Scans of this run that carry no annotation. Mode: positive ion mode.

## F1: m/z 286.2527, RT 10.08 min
(98.110,22); (104.138,22); (111.119,29); (115.108,18); (122.100,19); (136.119,22); (156.899,20); (164.164,23); (177.167,18); (185.041,18); (238.225,22); (239.002,19); (239.148,18); (239.223,26); (245.100,24); (268.295,20); (284.294,100); (284.335,36)

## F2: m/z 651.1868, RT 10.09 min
(362.924,19); (447.898,20); (474.240,27); (485.235,21); (486.243,20); (497.237,19); (503.239,32); (549.284,47); (550.296,27); (559.273,100); (560.269,83); (561.271,19); (562.305,21); (587.263,39); (605.285,21); (633.304,58); (634.298,21); (649.445,27)

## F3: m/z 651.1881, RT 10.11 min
(226.948,18); (422.247,14); (447.903,12); (485.234,14); (500.221,13); (503.241,13); (531.246,12); (550.287,26); (559.268,100); (560.273,33); (578.296,14); (587.264,23); (588.262,16); (623.283,11); (633.306,46); (634.306,43); (648.463,13); (649.456,11)

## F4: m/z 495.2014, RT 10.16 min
(226.884,100); (239.146,12); (244.828,14); (294.859,12); (362.813,31); (370.826,14); (411.115,13); (411.878,15); (413.133,22); (455.173,17); (455.997,17); (490.758,13); (492.153,29); (492.270,18); (492.403,47); (493.079,30); (493.161,17); (493.399,27)

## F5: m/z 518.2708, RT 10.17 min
(121.066,10); (130.117,19); (194.920,10); (226.881,10); (248.990,20); (270.234,19); (305.039,61); (306.042,22); (361.085,100); (362.084,29); (395.114,10); (417.130,29); (469.753,10); (473.177,97); (474.179,35); (475.196,16); (485.142,10); (516.250,10)

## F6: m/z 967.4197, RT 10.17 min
(158.917,7); (161.089,8); (171.064,9); (192.884,7); (368.871,12); (437.142,8); (474.179,8); (493.159,8); (494.417,64); (495.152,100); (495.420,19); (496.156,40); (496.425,20); (497.166,13); (539.152,8); (565.109,8); (963.277,18); (964.307,16)

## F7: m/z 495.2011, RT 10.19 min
(108.085,42); (199.088,32); (226.954,100); (241.743,35); (270.313,50); (271.314,33); (274.811,40); (275.124,43); (311.147,42); (409.156,32); (413.268,32); (414.266,46); (456.334,32); (493.197,35); (493.250,76); (493.318,34); (493.482,43); (493.545,35)

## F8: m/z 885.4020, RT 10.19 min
(301.141,5); (413.263,39); (414.266,9); (415.270,4); (494.563,37); (495.297,100); (495.568,9); (496.299,23); (497.303,7)

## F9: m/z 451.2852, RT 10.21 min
(123.075,4); (225.084,5); (301.146,4); (302.148,5); (335.130,4); (368.143,5); (371.153,4); (376.211,5); (383.245,5); (387.193,4); (411.265,3); (412.277,8); (413.264,100); (414.267,13); (428.934,4); (448.412,4); (448.475,4); (449.209,3)

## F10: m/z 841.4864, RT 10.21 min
(158.959,3); (189.011,4); (201.166,3); (226.952,12); (301.140,12); (413.264,100); (414.266,18); (415.272,10); (433.235,4); (451.374,50); (452.378,32); (453.382,5); (454.288,3); (455.277,3); (456.312,3); (566.897,4); (570.277,5); (702.864,4)

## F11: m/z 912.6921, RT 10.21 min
(157.123,6); (226.952,8); (273.225,8); (362.931,10); (380.240,6); (482.549,5); (519.349,7); (520.361,6); (521.585,5); (522.595,100); (522.753,6); (523.598,57); (524.600,13); (525.641,6); (605.276,6); (880.534,6); (909.550,7); (909.640,14)

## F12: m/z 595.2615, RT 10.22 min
(144.076,69); (221.131,88); (226.954,78); (253.060,76); (269.248,69); (282.306,72); (311.000,76); (323.088,74); (410.292,97); (422.202,79); (447.258,79); (450.167,69); (525.363,69); (526.303,100); (529.810,72); (553.903,69); (556.238,74); (563.866,88)

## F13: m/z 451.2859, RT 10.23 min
(222.059,8); (227.893,7); (258.033,8); (268.778,8); (301.058,9); (381.197,14); (385.062,9); (385.116,9); (386.150,8); (389.146,8); (411.152,8); (413.144,100); (414.144,41); (447.212,9); (448.132,8); (448.214,9); (449.124,8); (449.229,20)

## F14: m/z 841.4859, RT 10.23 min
(226.884,18); (301.051,11); (301.127,7); (354.086,7); (413.144,88); (414.147,27); (415.152,9); (430.776,7); (439.137,7); (451.243,100); (452.247,23); (453.240,10); (455.143,10); (498.755,9); (570.131,7); (571.118,9); (702.650,7); (838.326,7)

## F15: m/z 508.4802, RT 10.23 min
(172.065,74); (209.019,59); (215.766,55); (226.900,62); (235.051,72); (242.208,61); (256.182,64); (268.224,57); (303.223,59); (372.069,69); (421.695,70); (437.155,61); (441.168,100); (459.104,72); (470.963,58); (471.969,62); (505.230,58); (506.051,64)

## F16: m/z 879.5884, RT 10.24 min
(149.092,9); (158.917,7); (159.070,6); (162.020,6); (226.885,13); (255.858,6); (268.870,8); (270.909,6); (365.426,7); (451.243,100); (451.314,12); (452.247,58); (453.253,12); (456.720,6); (494.417,11); (711.065,6); (832.319,6); (834.274,6)

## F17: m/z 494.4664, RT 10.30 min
(135.036,24); (216.936,30); (226.819,80); (256.955,27); (270.155,50); (288.809,31); (298.231,25); (336.957,30); (345.400,41); (365.941,25); (428.946,24); (429.016,24); (451.981,30); (460.146,31); (492.065,25); (492.206,27); (492.265,100); (492.511,28)

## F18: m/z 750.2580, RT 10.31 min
(163.044,3); (257.966,3); (298.850,3); (369.990,3); (450.232,3); (487.921,3); (551.007,2); (654.934,5); (659.625,3); (692.936,6); (693.944,5); (708.962,100); (709.966,45); (710.962,52); (711.960,20); (712.966,3); (747.079,4); (748.167,3)

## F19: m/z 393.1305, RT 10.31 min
(148.937,61); (158.873,47); (166.933,57); (192.874,74); (198.952,44); (200.969,46); (220.830,45); (226.817,53); (254.997,55); (288.984,55); (304.982,46); (309.000,48); (335.997,54); (380.451,56); (390.932,49); (390.967,100); (391.044,55); (391.475,44)

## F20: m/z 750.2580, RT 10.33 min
(158.925,2); (226.879,3); (447.117,3); (693.144,3); (694.146,3); (709.174,100); (710.179,45); (711.173,56); (712.171,17); (712.314,2); (713.170,5); (747.364,4)

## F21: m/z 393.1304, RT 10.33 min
(148.983,33); (149.980,44); (172.029,41); (235.045,36); (324.118,49); (327.044,50); (364.104,34); (376.272,41); (390.156,56); (391.021,33); (391.080,67); (391.095,58); (391.163,100); (391.212,25); (391.249,43)

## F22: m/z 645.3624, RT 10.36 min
(129.991,67); (133.082,69); (177.111,76); (236.905,63); (283.261,67); (301.208,60); (304.970,63); (335.251,60); (337.137,88); (347.144,57); (405.218,69); (450.286,58); (611.417,70); (641.472,69); (642.448,100); (642.536,58); (643.367,67); (643.471,75)

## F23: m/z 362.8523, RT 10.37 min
(149.024,6); (153.106,8); (157.984,5); (158.964,22); (158.996,6); (226.949,100); (232.060,7); (263.145,5); (265.254,6); (335.196,6); (347.326,6); (360.174,6); (360.207,12); (360.320,7); (361.106,6); (361.147,14); (361.244,4); (361.322,5)

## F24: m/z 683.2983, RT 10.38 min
(132.982,20); (149.133,20); (226.953,25); (273.171,21); (419.211,19); (502.009,22); (521.294,27); (547.223,20); (555.357,22); (565.281,26); (576.276,26); (579.298,30); (580.301,23); (583.896,20); (587.406,20); (594.317,27); (681.329,100); (681.420,26)

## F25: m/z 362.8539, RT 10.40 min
(129.984,6); (149.024,8); (150.031,7); (158.963,34); (195.122,5); (226.950,100); (227.951,6); (252.882,6); (265.140,6); (271.158,6); (305.167,11); (314.911,8); (345.214,6); (360.357,6); (361.143,10); (361.200,6); (361.242,19); (361.334,7)

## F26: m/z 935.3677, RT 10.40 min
(226.951,25); (353.212,12); (467.263,11); (492.247,11); (503.242,29); (504.248,21); (507.408,12); (508.583,10); (513.296,12); (571.446,10); (607.253,11); (608.269,13); (693.292,13); (694.301,34); (860.537,13); (866.688,11); (932.550,10); (933.544,100)

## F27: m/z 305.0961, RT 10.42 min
(169.076,24); (175.022,24); (198.048,25); (209.131,31); (224.159,23); (231.160,24); (243.128,25); (247.234,24); (253.316,27); (260.010,22); (285.222,26); (290.183,24); (303.099,100); (303.141,47); (303.283,28)

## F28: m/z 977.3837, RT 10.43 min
(103.052,86); (226.952,97); (362.921,79); (436.927,77); (509.282,62); (566.885,80); (658.473,70); (661.975,100); (662.221,67); (674.903,67); (687.507,70); (690.369,64); (911.521,70); (931.507,91); (932.523,67); (973.509,67); (973.606,64); (975.486,77)

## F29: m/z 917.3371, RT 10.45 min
(174.039,35); (226.951,100); (273.249,30); (362.916,31); (465.205,31); (482.565,29); (493.365,27); (523.598,48); (531.427,30); (601.278,40); (602.268,32); (671.408,27); (894.563,49); (895.550,39); (909.600,28); (913.523,34); (914.497,38); (915.520,47)

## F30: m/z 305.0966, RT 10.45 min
(129.986,55); (149.031,49); (167.013,49); (210.111,39); (212.068,39); (302.140,46); (303.110,75); (303.126,47); (303.196,100)

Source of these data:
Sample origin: Cyanobacteria
Instrument: maXis
Preparation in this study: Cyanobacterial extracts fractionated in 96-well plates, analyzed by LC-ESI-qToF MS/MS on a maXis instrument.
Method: LC-ESI-qToF MS/MS, maXis
Dataset: Cyanobacteria
Repository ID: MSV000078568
